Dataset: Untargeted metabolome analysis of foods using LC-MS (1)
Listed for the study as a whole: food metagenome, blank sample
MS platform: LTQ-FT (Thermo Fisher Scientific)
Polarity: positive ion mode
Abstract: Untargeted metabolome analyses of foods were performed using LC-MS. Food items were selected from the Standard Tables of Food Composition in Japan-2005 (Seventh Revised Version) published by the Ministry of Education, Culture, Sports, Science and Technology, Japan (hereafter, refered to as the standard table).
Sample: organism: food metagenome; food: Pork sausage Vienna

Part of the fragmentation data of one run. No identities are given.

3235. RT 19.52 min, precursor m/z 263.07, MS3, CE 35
141.941 : 57,
159.936 : 999,
169.961 : 36,
176.945 : 398,
179.049 : 209,
217.073 : 59,
226.985 : 226,
245.006 : 370,
245.963 : 127

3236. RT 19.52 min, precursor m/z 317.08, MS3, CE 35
160.083 : 61,
231.008 : 110,
233.020 : 999,
271.008 : 142,
280.968 : 23,
299.238 : 87

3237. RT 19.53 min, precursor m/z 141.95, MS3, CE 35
69.918 : 528,
95.964 : 97,
113.990 : 999

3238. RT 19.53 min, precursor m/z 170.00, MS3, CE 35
113.546 : 27,
141.962 : 999,
142.946 : 100,
151.676 : 71

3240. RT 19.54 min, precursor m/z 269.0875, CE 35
136.935 : 999

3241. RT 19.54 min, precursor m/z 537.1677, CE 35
268.920 : 999,
401.069 : 38,
404.844 : 28

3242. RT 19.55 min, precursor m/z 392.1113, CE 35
160.037 : 42,
177.020 : 56,
179.036 : 32,
245.106 : 24,
263.025 : 999,
317.157 : 186,
329.120 : 40,
374.205 : 23,
375.199 : 30

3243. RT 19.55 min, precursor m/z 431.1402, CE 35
137.005 : 999,
298.081 : 49,
298.941 : 51,
364.219 : 58,
365.151 : 64,
413.380 : 53

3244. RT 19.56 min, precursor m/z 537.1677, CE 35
268.941 : 992,
269.963 : 999,
373.146 : 22,
402.261 : 44,
405.924 : 79

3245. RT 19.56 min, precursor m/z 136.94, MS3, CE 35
93.987 : 999

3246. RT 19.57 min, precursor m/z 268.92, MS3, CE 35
136.999 : 999

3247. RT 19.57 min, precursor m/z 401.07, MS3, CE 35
119.009 : 206,
137.272 : 151,
191.738 : 752,
268.871 : 999,
318.731 : 119

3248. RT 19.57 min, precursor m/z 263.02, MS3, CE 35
141.993 : 38,
159.963 : 999,
170.026 : 30,
176.903 : 289,
179.038 : 189,
203.111 : 20,
217.030 : 55,
227.017 : 103,
228.000 : 31,
245.006 : 277,
246.053 : 71

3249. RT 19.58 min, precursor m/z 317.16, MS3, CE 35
111.832 : 27,
160.031 : 56,
231.119 : 64,
233.082 : 999,
271.160 : 234,
299.207 : 85

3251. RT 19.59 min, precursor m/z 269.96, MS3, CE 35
137.062 : 999,
137.857 : 716

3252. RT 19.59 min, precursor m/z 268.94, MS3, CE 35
136.923 : 999,
170.174 : 108,
203.088 : 58

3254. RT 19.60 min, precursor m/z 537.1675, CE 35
268.899 : 999,
400.928 : 35,
404.762 : 33

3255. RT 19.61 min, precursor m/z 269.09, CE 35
136.944 : 999

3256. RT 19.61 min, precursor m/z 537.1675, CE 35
268.962 : 999,
269.989 : 571,
401.057 : 21,
401.913 : 41,
405.797 : 38

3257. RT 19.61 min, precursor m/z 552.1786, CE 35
284.052 : 999,
533.572 : 25

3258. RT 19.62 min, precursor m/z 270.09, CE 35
136.941 : 639,
138.016 : 999,
155.046 : 90

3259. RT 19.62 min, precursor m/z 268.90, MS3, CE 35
136.953 : 999

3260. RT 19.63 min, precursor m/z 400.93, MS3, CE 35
137.027 : 313,
262.251 : 222,
268.982 : 999

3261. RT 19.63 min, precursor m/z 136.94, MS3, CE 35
93.980 : 588,
130.660 : 999

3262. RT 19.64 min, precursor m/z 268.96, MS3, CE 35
137.021 : 999

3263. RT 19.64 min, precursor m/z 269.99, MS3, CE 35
136.861 : 941,
137.996 : 999

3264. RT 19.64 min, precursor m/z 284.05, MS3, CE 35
152.026 : 999

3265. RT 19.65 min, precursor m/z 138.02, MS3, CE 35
106.893 : 753,
109.791 : 657,
119.669 : 999

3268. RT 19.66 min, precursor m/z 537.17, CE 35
268.898 : 999,
401.101 : 30,
404.918 : 22

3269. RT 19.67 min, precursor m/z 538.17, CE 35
268.956 : 999,
270.019 : 513,
401.053 : 62,
402.031 : 27,
405.236 : 27,
406.065 : 30

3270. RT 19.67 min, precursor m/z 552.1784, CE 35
284.034 : 999,
305.235 : 29,
533.278 : 38

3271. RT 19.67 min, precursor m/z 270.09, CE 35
136.956 : 634,
138.000 : 999,
154.955 : 75,
170.003 : 26,
184.151 : 25

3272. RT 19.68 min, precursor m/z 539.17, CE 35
269.072 : 865,
269.950 : 979,
271.130 : 999,
383.079 : 28,
401.249 : 41,
402.371 : 120,
403.221 : 49,
421.089 : 66,
442.972 : 117,
522.113 : 23

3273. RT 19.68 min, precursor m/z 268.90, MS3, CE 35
136.997 : 999

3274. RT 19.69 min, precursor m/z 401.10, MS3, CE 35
137.118 : 161,
269.003 : 999

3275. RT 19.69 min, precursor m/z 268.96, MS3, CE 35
136.958 : 999

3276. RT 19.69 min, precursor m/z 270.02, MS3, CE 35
137.106 : 859,
137.961 : 999

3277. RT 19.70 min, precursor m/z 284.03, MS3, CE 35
151.931 : 999

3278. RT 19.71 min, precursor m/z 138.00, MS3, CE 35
119.687 : 999

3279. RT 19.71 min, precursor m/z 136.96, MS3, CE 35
70.880 : 999,
97.854 : 535

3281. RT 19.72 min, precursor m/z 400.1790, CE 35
132.062 : 999,
146.999 : 102,
187.127 : 113,
254.019 : 99,
283.027 : 113,
301.031 : 167,
322.204 : 165,
340.405 : 32,
357.148 : 349,
383.346 : 886

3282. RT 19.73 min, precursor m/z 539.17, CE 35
268.994 : 697,
269.931 : 790,
270.974 : 999,
402.765 : 34,
493.200 : 40,
503.497 : 21,
521.200 : 68

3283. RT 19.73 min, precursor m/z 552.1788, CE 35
283.974 : 999,
335.210 : 27,
478.787 : 26

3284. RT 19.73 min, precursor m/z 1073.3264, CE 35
770.592 : 999,
1019.254 : 281

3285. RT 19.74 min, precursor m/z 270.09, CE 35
126.930 : 32,
137.006 : 940,
137.978 : 999,
155.107 : 59

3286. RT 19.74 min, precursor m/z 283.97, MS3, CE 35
152.020 : 999,
169.252 : 21

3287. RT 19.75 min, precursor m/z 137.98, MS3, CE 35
107.872 : 278,
118.886 : 277,
120.165 : 999,
129.077 : 227

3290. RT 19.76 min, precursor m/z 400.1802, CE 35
132.105 : 999,
137.106 : 65,
229.115 : 40,
269.075 : 449,
364.201 : 43,
375.363 : 35,
382.306 : 45,
383.440 : 149

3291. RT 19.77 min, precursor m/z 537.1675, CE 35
268.972 : 999,
270.011 : 784,
270.989 : 979,
358.793 : 31,
402.911 : 153,
406.296 : 24,
420.949 : 114,
442.992 : 65,
521.517 : 29,
529.656 : 22

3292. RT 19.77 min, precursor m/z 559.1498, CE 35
291.125 : 999

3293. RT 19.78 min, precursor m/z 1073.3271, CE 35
350.346 : 220,
513.069 : 205,
759.342 : 176,
820.015 : 123,
959.633 : 173,
987.468 : 999

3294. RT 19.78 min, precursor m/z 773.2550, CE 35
268.848 : 999,
346.093 : 285,
410.264 : 112,
449.233 : 139,
450.004 : 213,
468.489 : 117,
505.309 : 132,
623.206 : 292,
641.348 : 132,
658.778 : 303,
664.873 : 206,
674.098 : 139

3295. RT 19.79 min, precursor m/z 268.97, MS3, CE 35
137.069 : 999

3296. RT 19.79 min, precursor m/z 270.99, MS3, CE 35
136.968 : 999,
139.155 : 797

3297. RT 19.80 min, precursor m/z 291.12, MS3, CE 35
158.945 : 999

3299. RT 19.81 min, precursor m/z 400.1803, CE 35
132.140 : 840,
137.038 : 311,
269.015 : 999,
380.089 : 619

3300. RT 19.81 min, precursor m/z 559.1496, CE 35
291.119 : 999

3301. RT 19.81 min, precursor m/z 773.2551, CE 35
268.892 : 999,
325.069 : 118,
464.005 : 118,
486.899 : 147,
505.316 : 309,
548.283 : 140,
554.148 : 251,
593.352 : 186,
623.298 : 96,
655.170 : 205,
669.334 : 64,
737.485 : 168,
755.318 : 273

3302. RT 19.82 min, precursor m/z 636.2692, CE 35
271.106 : 47,
288.896 : 96,
307.005 : 20,
325.016 : 999,
342.932 : 25,
473.890 : 25,
486.943 : 132,
589.978 : 22,
618.152 : 116

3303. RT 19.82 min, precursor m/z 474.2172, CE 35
210.888 : 88,
258.975 : 205,
288.964 : 208,
293.904 : 629,
311.904 : 812,
323.207 : 162,
325.196 : 168,
349.111 : 86,
359.196 : 64,
410.307 : 143,
421.193 : 58,
438.278 : 294,
456.093 : 999,
456.773 : 48
